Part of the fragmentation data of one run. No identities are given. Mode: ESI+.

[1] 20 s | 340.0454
179.0395[1.000]
181.0401[0.359]
287.0782[0.269]
177.0413[0.237]
71.0388[0.086]
338.0370[0.083]
73.0354[0.058]
143.0639[0.041]

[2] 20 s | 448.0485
179.0405[1.000]
338.0565[0.626]
336.0542[0.540]
340.0432[0.507]
181.0357[0.208]
177.0424[0.206]
287.0430[0.157]
283.0476[0.117]
342.0384[0.043]

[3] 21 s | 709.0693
336.0528[1.000]
338.0499[0.872]
177.0429[0.200]
444.0537[0.164]
283.0490[0.140]
709.0700[0.104]
285.0453[0.097]
442.0581[0.087]
497.0580[0.070]
179.0395[0.062]
391.0514[0.044]
389.0561[0.041]
495.0606[0.026]
340.0461[0.023]

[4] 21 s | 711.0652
338.0493[1.000]
336.0524[0.717]
340.0457[0.219]
177.0426[0.216]
283.0482[0.119]
285.0450[0.115]
179.0398[0.114]
709.0696[0.092]
444.0558[0.086]
711.0670[0.085]
446.0506[0.072]
499.0553[0.038]
497.0574[0.035]
442.0569[0.030]

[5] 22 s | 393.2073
393.2065[1.000]
162.1115[0.378]
112.8974[0.158]
114.8926[0.079]
136.9435[0.067]
252.8567[0.055]
294.8698[0.042]
260.9271[0.040]
132.0784[0.040]
96.9206[0.034]
276.8994[0.033]
112.9135[0.026]
212.8348[0.022]
292.8774[0.017]

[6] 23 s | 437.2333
409.1830[1.000]
268.9976[0.346]
186.9949[0.282]
393.2089[0.269]
292.8736[0.123]
433.0012[0.094]
437.2371[0.082]
432.8406[0.073]
268.8284[0.066]
276.8970[0.057]
252.8604[0.037]
114.8936[0.032]
408.8030[0.029]
415.2499[0.028]

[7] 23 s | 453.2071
453.2081[1.000]
409.1826[0.355]
268.9974[0.106]
437.2332[0.086]
393.2054[0.066]
186.9952[0.060]
433.0017[0.033]
292.8755[0.030]
268.8302[0.030]
276.9017[0.025]
432.8414[0.021]
294.8719[0.015]
272.8252[0.013]
334.8896[0.009]

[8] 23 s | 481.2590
453.2089[1.000]
136.9402[0.367]
316.9198[0.347]
218.9431[0.326]
300.9461[0.270]
409.1830[0.235]
234.9168[0.084]
268.9985[0.058]
437.2334[0.054]
393.2095[0.054]
382.9493[0.051]
398.9216[0.042]
202.9686[0.032]
284.9728[0.030]

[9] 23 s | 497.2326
497.2347[1.000]
316.9206[0.679]
218.9432[0.499]
453.2096[0.473]
136.9403[0.345]
300.9462[0.328]
234.9168[0.258]
480.9261[0.156]
398.9218[0.136]
409.1825[0.104]
332.8944[0.080]
481.2588[0.041]
382.9511[0.037]
437.2330[0.024]

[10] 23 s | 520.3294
497.2337[1.000]
316.9189[0.437]
218.9427[0.290]
453.2074[0.266]
234.9163[0.178]
300.9455[0.176]
496.8988[0.153]
398.9193[0.110]
480.9251[0.080]
136.9380[0.065]
332.8906[0.053]
481.2616[0.042]
437.2327[0.033]
409.1816[0.033]

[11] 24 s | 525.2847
497.2319[1.000]
316.9188[0.374]
218.9424[0.251]
453.2101[0.236]
496.8996[0.179]
234.9180[0.142]
300.9471[0.142]
398.9179[0.112]
409.1840[0.071]
480.9258[0.056]
332.8915[0.055]
278.8950[0.048]
114.8927[0.036]
382.9434[0.033]

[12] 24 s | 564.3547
497.2342[1.000]
316.9199[0.310]
218.9412[0.194]
453.2061[0.190]
300.9441[0.145]
496.8958[0.128]
136.9394[0.111]
234.9166[0.102]
480.9241[0.072]
398.9246[0.070]
332.8908[0.066]
292.8727[0.057]
524.9086[0.049]
481.2556[0.047]

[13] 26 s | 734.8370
316.9188[1.000]
578.9003[0.621]
218.9424[0.477]
480.9247[0.453]
676.8723[0.421]
496.8966[0.401]
300.9441[0.395]
234.9158[0.314]
332.8918[0.205]
292.8732[0.191]
398.9175[0.181]
554.8594[0.174]
456.8792[0.144]
414.8934[0.140]

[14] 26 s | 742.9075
316.9196[1.000]
578.9011[0.927]
480.9247[0.735]
300.9448[0.701]
676.8812[0.661]
218.9418[0.546]
496.8971[0.537]
742.9067[0.497]
562.9256[0.441]
292.8741[0.413]
398.9208[0.407]
234.9166[0.366]
554.8594[0.336]
414.8989[0.247]

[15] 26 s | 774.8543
316.9181[1.000]
578.9019[0.767]
300.9460[0.628]
496.8950[0.588]
676.8801[0.584]
480.9256[0.577]
218.9425[0.471]
774.8524[0.357]
594.8738[0.338]
742.9114[0.337]
398.9220[0.301]
234.9175[0.240]
414.8981[0.238]
292.8740[0.236]

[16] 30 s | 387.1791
105.0700[1.000]
387.1754[0.662]
121.0633[0.229]
119.0504[0.157]
53.0414[0.065]
69.0370[0.046]
267.1192[0.045]
143.0827[0.044]
207.0996[0.026]

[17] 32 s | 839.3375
453.1665[1.000]
425.1354[0.523]
839.3383[0.132]

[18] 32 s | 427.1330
415.2094[1.000]
427.1340[0.627]
119.0845[0.416]
346.0125[0.219]
135.0789[0.183]
133.0666[0.059]
302.0260[0.041]
295.1144[0.040]
356.2703[0.037]
117.0690[0.027]
251.1396[0.022]

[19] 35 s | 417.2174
119.0844[1.000]
120.0887[0.596]
121.0920[0.176]
135.0819[0.050]
115.0536[0.046]
117.0679[0.046]
118.0724[0.025]

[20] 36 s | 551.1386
473.2610[1.000]
453.1641[0.513]
460.2656[0.500]
415.2080[0.322]
281.1339[0.032]
551.1401[0.024]

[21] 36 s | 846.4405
415.2090[1.000]
432.2358[0.569]
846.4378[0.364]
119.0856[0.132]
281.1377[0.100]
135.0804[0.040]
397.1994[0.024]
295.1168[0.024]

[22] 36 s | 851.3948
437.1911[1.000]
851.3943[0.273]
415.2098[0.118]

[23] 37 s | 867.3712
453.1640[1.000]
867.3648[0.434]
454.5547[0.179]
454.7196[0.090]
454.0561[0.072]
454.2431[0.066]
454.3782[0.062]
454.8787[0.055]
454.4088[0.052]
437.1911[0.049]
455.0556[0.046]
451.7212[0.040]
851.3936[0.026]

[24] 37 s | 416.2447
119.0856[1.000]
120.0888[0.630]
135.0804[0.066]
136.0831[0.036]

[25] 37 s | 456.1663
416.2127[1.000]
456.1696[0.375]
119.0853[0.181]
120.0883[0.168]
135.0803[0.080]
133.0645[0.037]
136.0844[0.035]
282.1391[0.030]
295.1175[0.024]

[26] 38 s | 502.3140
88.1129[1.000]
502.3145[0.732]
416.2121[0.643]
456.1689[0.390]
295.1173[0.024]
282.1417[0.020]

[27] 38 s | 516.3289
502.3134[1.000]
416.2122[0.544]
456.1660[0.300]
102.1280[0.214]
516.3278[0.157]

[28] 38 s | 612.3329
198.1267[1.000]
502.3134[0.625]
416.2133[0.307]
612.3282[0.269]
456.1701[0.220]
516.3291[0.146]
181.0997[0.034]

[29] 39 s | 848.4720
416.2141[1.000]
415.2103[0.735]
417.2171[0.598]
433.2402[0.531]
432.2365[0.383]
434.2433[0.339]
453.1656[0.197]
119.0855[0.150]
281.1371[0.058]
120.0887[0.057]
135.0795[0.040]
282.1407[0.039]

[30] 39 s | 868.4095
453.1638[1.000]
454.1683[0.913]
416.2131[0.026]

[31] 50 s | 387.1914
387.1913[1.000]
331.1290[0.907]
370.1836[0.726]
314.1213[0.557]
175.0142[0.353]
313.1182[0.172]
275.0662[0.092]
258.0583[0.051]
231.0762[0.048]
235.0717[0.043]
227.0457[0.039]
257.0565[0.039]

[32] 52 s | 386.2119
369.1797[1.000]
313.1181[0.971]
257.0565[0.107]
175.0142[0.053]
173.0946[0.048]
133.0639[0.043]
227.0448[0.032]
145.1000[0.031]
83.0494[0.025]
219.0995[0.021]
373.1744[0.020]

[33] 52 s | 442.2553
313.1183[1.000]
369.1802[0.971]
442.2549[0.871]
119.0847[0.417]
397.1984[0.229]
386.2056[0.140]
257.0565[0.114]
263.1263[0.104]
135.0789[0.074]
133.0627[0.040]
429.2378[0.034]
173.0946[0.032]
373.1765[0.031]
175.0148[0.030]

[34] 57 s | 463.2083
463.2109[1.000]
59.0622[0.646]
422.1830[0.225]
119.0879[0.222]
120.0887[0.146]
365.1406[0.145]
418.2190[0.144]
381.1101[0.127]
135.0770[0.106]
136.0852[0.076]
121.0919[0.069]
403.1423[0.052]
445.3623[0.044]
443.1907[0.044]

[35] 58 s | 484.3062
484.3047[1.000]
403.3549[0.552]
467.3670[0.528]
431.3498[0.470]
449.3584[0.402]
463.2103[0.386]
413.3386[0.332]
88.1126[0.280]
467.3008[0.221]
463.2726[0.166]
463.3363[0.125]
418.2150[0.078]
389.3397[0.062]
381.1081[0.055]

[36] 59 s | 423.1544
163.0742[1.000]
365.1354[0.623]
407.1778[0.618]
263.1247[0.553]
343.1543[0.354]
397.1945[0.311]
388.2074[0.259]
414.2312[0.227]
135.0805[0.196]
119.0864[0.192]
397.2098[0.176]
133.0665[0.141]
315.1325[0.141]
371.2070[0.140]

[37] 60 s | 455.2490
365.1357[1.000]
133.0656[0.970]
407.1808[0.880]
444.2487[0.771]
251.1246[0.676]
423.1541[0.591]
163.0736[0.526]
263.1276[0.523]
430.2542[0.500]
343.1538[0.425]
399.1930[0.385]
59.0631[0.382]
397.1943[0.369]
388.2072[0.319]

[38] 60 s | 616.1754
616.1722[1.000]
502.3120[0.674]
515.3051[0.212]
457.2561[0.200]
261.1129[0.192]
439.2448[0.181]
365.1325[0.157]
407.1808[0.142]
263.1263[0.135]
397.2005[0.125]
474.2730[0.124]
423.1537[0.115]
515.3646[0.104]
455.1611[0.091]

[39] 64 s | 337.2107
335.1223[1.000]
133.0660[0.461]
59.0627[0.446]
335.1597[0.268]
230.2462[0.252]
149.0262[0.107]
145.0983[0.106]
159.1154[0.037]
119.0858[0.032]
84.0808[0.027]

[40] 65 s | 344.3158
327.0767[1.000]
337.2148[0.978]
335.1260[0.737]
344.3202[0.520]
133.0657[0.315]
337.1418[0.188]
337.1081[0.150]
251.0426[0.130]
59.0620[0.105]
149.0201[0.100]
187.1100[0.093]
212.2421[0.089]
163.0742[0.078]
131.0835[0.078]

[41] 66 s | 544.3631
468.3058[1.000]
184.0730[0.290]
544.3571[0.106]
488.3033[0.104]
488.3525[0.086]
450.2931[0.083]
327.0789[0.044]
88.1133[0.037]
337.2126[0.033]
133.0662[0.029]
159.1154[0.027]
415.2087[0.026]
187.1109[0.026]
335.1212[0.022]

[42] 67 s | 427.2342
318.2979[1.000]
59.0632[0.289]
279.1592[0.264]
256.2607[0.260]
274.2724[0.175]
209.0804[0.164]
149.0243[0.120]
427.2278[0.105]
318.2408[0.091]
219.0490[0.073]
279.0868[0.069]
283.2675[0.049]
191.0660[0.035]
279.1065[0.033]

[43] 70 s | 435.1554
397.2001[1.000]
263.1259[0.555]
135.0801[0.327]
435.1581[0.326]
133.0644[0.246]
207.1005[0.182]
149.0224[0.162]
321.2411[0.147]
145.1023[0.082]
119.0837[0.081]
372.3152[0.075]
171.1161[0.065]
156.0906[0.060]
199.1128[0.057]

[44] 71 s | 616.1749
494.3214[1.000]
616.1722[0.686]
184.0725[0.317]
397.1999[0.144]
476.3137[0.104]
557.1589[0.082]
435.1554[0.045]
263.1273[0.036]
442.2527[0.023]
456.2874[0.023]
311.2580[0.021]

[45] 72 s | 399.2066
397.1999[1.000]
207.0997[0.442]
263.1283[0.359]
135.0799[0.255]
301.1400[0.140]
133.0631[0.133]
136.0825[0.103]
264.1290[0.097]
208.1048[0.088]
119.0847[0.076]
299.1684[0.073]
149.0959[0.065]
173.0948[0.063]
199.1116[0.062]

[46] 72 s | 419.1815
397.1980[1.000]
398.2016[0.548]
263.1263[0.462]
419.1768[0.353]
207.1014[0.281]
399.2151[0.265]
135.0798[0.222]
399.2450[0.192]
301.1353[0.152]
398.3287[0.143]
264.1323[0.135]
399.3028[0.090]
209.1035[0.086]
292.9879[0.072]

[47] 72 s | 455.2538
397.1989[1.000]
59.0619[0.741]
398.2032[0.519]
419.1785[0.453]
207.0988[0.355]
263.1271[0.280]
398.3232[0.187]
455.2513[0.134]
399.2028[0.113]
265.1284[0.104]
440.3529[0.089]
149.0240[0.067]
208.1061[0.066]
264.1315[0.063]

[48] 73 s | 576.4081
568.3348[1.000]
520.3366[0.365]
184.0722[0.285]
550.3257[0.086]
576.4068[0.029]

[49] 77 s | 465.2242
274.2738[1.000]
465.2307[0.623]
133.0642[0.189]
405.1609[0.180]
256.2604[0.084]
129.0642[0.084]
309.1813[0.074]
405.1742[0.042]
249.1173[0.033]
393.3056[0.021]

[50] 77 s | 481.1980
274.2712[1.000]
465.2190[0.546]
481.1940[0.332]
405.1691[0.252]
133.0641[0.112]
256.2616[0.071]
274.3017[0.037]
465.2537[0.032]

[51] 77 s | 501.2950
482.3204[1.000]
59.0622[0.654]
184.0715[0.552]
274.2740[0.520]
501.2962[0.282]
465.2253[0.264]
405.1661[0.199]
481.1985[0.153]
482.1947[0.152]
464.3091[0.092]
233.2188[0.072]
465.3521[0.069]
256.2635[0.061]
481.3369[0.040]

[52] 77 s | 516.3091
482.3196[1.000]
274.2719[0.432]
184.0733[0.393]
465.2240[0.300]
501.2921[0.255]
516.3073[0.226]
481.1995[0.222]
405.1635[0.141]
119.0853[0.114]
501.3154[0.084]
457.2330[0.083]
482.2012[0.061]
482.2229[0.047]
465.2576[0.047]

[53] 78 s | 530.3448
526.2902[1.000]
482.3203[0.841]
516.3041[0.417]
465.2191[0.335]
274.2723[0.306]
385.2745[0.303]
481.1958[0.264]
501.2870[0.256]
184.0710[0.163]
526.3436[0.130]
501.3921[0.112]
88.1125[0.109]
405.1671[0.105]
482.1982[0.072]

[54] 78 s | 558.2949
542.3184[1.000]
483.2449[0.502]
558.2924[0.339]
482.3235[0.095]
526.2874[0.086]
499.2197[0.066]
465.2191[0.041]
337.2706[0.041]
146.9809[0.038]
385.2700[0.032]
481.1956[0.031]
274.2715[0.030]
501.2883[0.030]
542.4184[0.029]

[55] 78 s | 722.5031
566.3185[1.000]
507.2457[0.468]
542.3195[0.330]
558.2930[0.172]
722.4971[0.167]
483.2455[0.132]
617.1762[0.049]
499.2209[0.037]
482.3232[0.034]
383.2524[0.022]

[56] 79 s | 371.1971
371.1961[1.000]
159.0202[0.416]
59.0618[0.263]
147.1193[0.203]
57.0730[0.122]
119.0922[0.091]
71.0493[0.047]
53.0430[0.041]

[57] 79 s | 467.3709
424.3413[1.000]
371.1935[0.437]
425.3386[0.301]
159.0215[0.117]
133.0648[0.105]
423.0048[0.051]
407.3272[0.051]
219.0792[0.037]
195.1201[0.035]
291.1541[0.032]
425.3642[0.026]
371.2289[0.024]
135.0791[0.022]

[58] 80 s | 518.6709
494.3236[1.000]
478.3101[0.976]
424.3416[0.645]
184.0724[0.568]
337.2750[0.437]
371.1954[0.278]
425.3430[0.114]
476.2965[0.066]
460.2880[0.061]
311.2558[0.053]
434.2545[0.047]
476.3175[0.047]
216.0630[0.036]
494.2744[0.029]

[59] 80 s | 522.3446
522.3430[1.000]
494.3202[0.328]
184.0729[0.310]
478.3171[0.195]
424.3424[0.160]
478.2926[0.156]
337.2718[0.142]
185.0760[0.092]
186.0778[0.076]
504.3313[0.069]
371.1964[0.060]
518.3207[0.053]
425.3399[0.031]
476.3119[0.028]

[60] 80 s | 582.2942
522.3430[1.000]
184.0731[0.282]
478.3069[0.253]
494.3215[0.219]
582.2921[0.147]
424.3407[0.125]
185.0762[0.085]
337.2717[0.064]
186.0773[0.060]
504.3302[0.056]
425.3436[0.050]
523.2191[0.040]
518.3194[0.039]
371.1939[0.024]

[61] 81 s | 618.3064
522.3431[1.000]
618.3042[0.553]
590.3142[0.344]
582.2913[0.329]
494.3193[0.272]
478.3181[0.200]
590.4319[0.195]
586.4484[0.166]
424.3399[0.160]
184.0727[0.130]
504.3340[0.121]
531.2411[0.118]
558.2828[0.098]
523.2176[0.081]

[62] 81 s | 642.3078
522.3397[1.000]
618.3047[0.772]
590.3158[0.387]
582.2943[0.374]
494.3200[0.200]
531.2445[0.174]
618.1746[0.154]
642.3058[0.152]
502.2596[0.134]
478.3210[0.121]
590.4214[0.117]
424.3353[0.115]
558.2811[0.085]
523.2204[0.078]

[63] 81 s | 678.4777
522.3401[1.000]
618.3039[0.926]
678.4758[0.748]
618.1772[0.489]
582.2864[0.467]
590.3179[0.328]
642.3019[0.266]
494.3208[0.210]
478.3191[0.192]
531.2451[0.183]
590.4186[0.164]
523.2198[0.138]
558.2827[0.113]
424.3403[0.103]

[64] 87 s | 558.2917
558.2934[1.000]
542.3203[0.892]
546.3488[0.768]
483.2470[0.386]
184.0725[0.197]
499.2191[0.174]
529.3708[0.054]
104.1084[0.026]
528.3409[0.024]
337.2762[0.020]

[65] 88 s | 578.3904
520.3374[1.000]
566.3196[0.885]
507.2460[0.426]
558.2933[0.286]
184.0731[0.150]
542.3198[0.135]
578.3914[0.119]
546.3478[0.084]
502.3254[0.063]
499.2186[0.056]
518.3184[0.048]
483.2443[0.044]
451.1612[0.025]
561.2683[0.024]

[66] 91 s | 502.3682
496.3384[1.000]
184.0728[0.483]
502.3621[0.229]
361.2734[0.085]
485.3466[0.077]
478.3279[0.045]
359.2058[0.038]
484.2782[0.036]
313.2716[0.027]
443.2749[0.023]

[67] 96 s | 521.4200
184.0724[1.000]
508.3387[0.754]
503.3304[0.359]
185.0753[0.225]
521.4155[0.190]
462.2554[0.106]
490.3263[0.069]
104.1078[0.054]
503.4049[0.051]
124.9990[0.042]
519.6757[0.040]
338.2756[0.036]
444.2578[0.027]

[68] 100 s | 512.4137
184.0739[1.000]
496.3393[0.913]
512.4151[0.730]
327.2010[0.383]
478.3297[0.199]
133.0860[0.129]
495.3868[0.068]
313.2742[0.067]
125.0000[0.064]
177.1120[0.053]
89.0608[0.041]
419.2534[0.023]

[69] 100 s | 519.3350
512.4133[1.000]
517.3699[0.733]
460.2503[0.697]
496.3379[0.630]
327.2002[0.446]
478.3262[0.181]
459.2484[0.135]
184.0715[0.099]
495.3871[0.097]
104.1075[0.077]
146.9798[0.064]
314.2741[0.052]
313.2731[0.049]
177.1115[0.028]

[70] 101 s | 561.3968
522.3529[1.000]
561.3940[0.743]
184.0729[0.736]
519.3223[0.732]
460.2526[0.373]
512.4143[0.258]
517.3714[0.193]
496.3397[0.143]
327.2010[0.060]
459.2484[0.056]
504.3416[0.043]
478.3267[0.029]
314.2783[0.027]
495.3862[0.024]

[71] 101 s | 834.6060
834.6124[1.000]
561.3962[0.876]
522.3541[0.396]
519.3249[0.318]
460.2518[0.127]
512.4123[0.116]
635.3806[0.105]
184.0736[0.103]
496.3383[0.078]
517.3690[0.068]
133.0857[0.051]
561.3072[0.034]
518.3184[0.033]
459.2477[0.030]

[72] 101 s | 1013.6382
1013.6511[1.000]
991.6698[0.343]
518.3207[0.179]
496.3384[0.057]
459.2460[0.032]
834.6099[0.021]

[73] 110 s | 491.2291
239.1479[1.000]
480.3047[0.743]
195.1222[0.741]
339.2891[0.680]
424.3623[0.581]
407.3367[0.560]
363.3086[0.458]
435.1695[0.264]
380.3307[0.205]
462.2974[0.181]
229.0029[0.147]
183.0413[0.120]
151.0967[0.075]
480.3333[0.071]

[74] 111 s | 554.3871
522.3523[1.000]
532.3345[0.223]
496.3410[0.160]
504.3436[0.125]
184.0725[0.125]
534.2914[0.107]
473.2583[0.066]
327.2895[0.031]
475.2148[0.020]

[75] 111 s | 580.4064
522.3531[1.000]
572.3657[0.194]
184.0726[0.187]
532.3361[0.115]
496.3381[0.111]
504.3442[0.077]
580.4055[0.068]
534.2968[0.051]
473.2637[0.034]
572.4580[0.027]

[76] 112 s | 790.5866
658.5064[1.000]
790.5842[0.275]
459.2788[0.218]
522.3525[0.051]
133.0855[0.033]
177.1113[0.030]
591.3546[0.029]

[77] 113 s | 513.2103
457.1500[1.000]
513.2135[0.289]
496.4081[0.061]
250.9817[0.040]
478.3960[0.032]
185.0720[0.025]
184.0712[0.025]
133.0864[0.024]
328.2057[0.021]

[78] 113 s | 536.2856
457.1502[1.000]
435.1681[0.531]
513.2144[0.300]
229.0020[0.237]
491.2305[0.143]
536.2918[0.127]
183.0409[0.082]
513.3578[0.081]
165.0302[0.071]
513.4159[0.067]
250.9856[0.052]
379.1042[0.039]
327.2003[0.031]
328.2073[0.030]

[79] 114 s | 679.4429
614.4822[1.000]
415.2527[0.251]
679.4363[0.130]
597.4554[0.031]
177.1116[0.026]
133.0858[0.020]

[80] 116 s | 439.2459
426.3575[1.000]
409.3289[0.301]
151.0979[0.265]
325.2110[0.249]
337.2029[0.200]
439.2471[0.111]
298.2719[0.089]
319.1934[0.088]
319.2856[0.088]
379.2137[0.082]
336.3258[0.075]
135.0810[0.048]
133.0858[0.039]
159.1188[0.036]

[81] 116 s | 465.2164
426.3562[1.000]
337.2028[0.375]
409.3309[0.313]
379.2433[0.210]
325.2090[0.166]
235.1471[0.162]
319.2835[0.119]
319.1976[0.103]
439.2469[0.098]
151.0953[0.090]
336.3257[0.088]
454.3850[0.079]
237.1613[0.076]
367.2892[0.066]

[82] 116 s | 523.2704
510.3536[1.000]
184.0730[0.638]
492.3440[0.070]
426.3551[0.062]
505.3450[0.060]
185.0757[0.055]
235.1471[0.040]
104.1078[0.033]
331.1424[0.031]
125.0008[0.028]

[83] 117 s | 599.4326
570.4552[1.000]
371.2265[0.361]
523.3560[0.180]
510.3514[0.100]
553.4279[0.052]
133.0849[0.052]
177.1104[0.047]
337.2037[0.025]
283.1727[0.020]

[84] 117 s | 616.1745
570.4550[1.000]
371.2273[0.306]
616.1753[0.154]
523.3541[0.133]
510.3530[0.096]
553.4288[0.056]
177.1114[0.044]
417.2610[0.034]
337.2053[0.032]
599.4849[0.024]
599.4503[0.021]
416.2538[0.020]

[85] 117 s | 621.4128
570.4540[1.000]
371.2264[0.283]
616.1749[0.260]
616.4897[0.225]
523.3558[0.171]
510.3532[0.084]
621.4171[0.063]
557.1573[0.049]
417.2585[0.046]
553.4297[0.045]
599.4819[0.044]
615.4801[0.032]
599.4308[0.031]
337.2038[0.027]

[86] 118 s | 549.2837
549.2874[1.000]
532.2747[0.336]
59.0622[0.300]
119.0849[0.197]
184.0713[0.110]
120.0891[0.080]
490.2379[0.073]
133.0624[0.052]
435.1724[0.040]
531.3568[0.039]
398.2032[0.033]
263.1276[0.026]
185.0757[0.023]
134.0680[0.020]

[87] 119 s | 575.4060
575.4097[1.000]
549.2883[0.277]
549.3702[0.156]
532.2743[0.089]
184.0717[0.016]
531.3593[0.010]
490.2403[0.007]
398.2023[0.007]
531.2715[0.006]

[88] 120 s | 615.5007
575.4103[1.000]
416.2553[0.332]
415.2515[0.270]
133.0853[0.129]
549.2896[0.100]
598.4573[0.077]
177.1108[0.071]
549.3705[0.058]
532.2759[0.032]
134.0887[0.029]
178.1150[0.026]
221.1385[0.020]

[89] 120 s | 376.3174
376.3187[1.000]
274.9744[0.123]
292.9791[0.088]
249.9431[0.052]
173.0733[0.043]
215.1243[0.036]
207.9869[0.036]
303.2201[0.029]
59.0633[0.025]
213.0540[0.024]
335.1639[0.015]
155.1033[0.010]
111.1297[0.009]

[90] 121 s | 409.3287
376.3169[1.000]
409.3266[0.233]
151.0759[0.113]
165.0906[0.106]
163.0735[0.100]
177.0909[0.098]
57.0722[0.079]
335.2544[0.056]
195.0978[0.053]
149.0221[0.049]
376.3466[0.049]
205.1208[0.043]
71.0863[0.043]
265.1788[0.041]

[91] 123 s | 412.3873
353.1835[1.000]
59.0628[0.296]
353.3213[0.166]
303.2345[0.164]
353.2110[0.111]
161.1293[0.060]
145.1001[0.057]
220.1214[0.052]
159.0222[0.030]
147.0901[0.029]
336.3047[0.022]
147.1170[0.021]

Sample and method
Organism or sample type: Homo sapiens
Study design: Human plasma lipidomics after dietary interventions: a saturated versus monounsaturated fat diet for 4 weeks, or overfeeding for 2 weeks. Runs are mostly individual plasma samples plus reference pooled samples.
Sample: material: plasma
Project: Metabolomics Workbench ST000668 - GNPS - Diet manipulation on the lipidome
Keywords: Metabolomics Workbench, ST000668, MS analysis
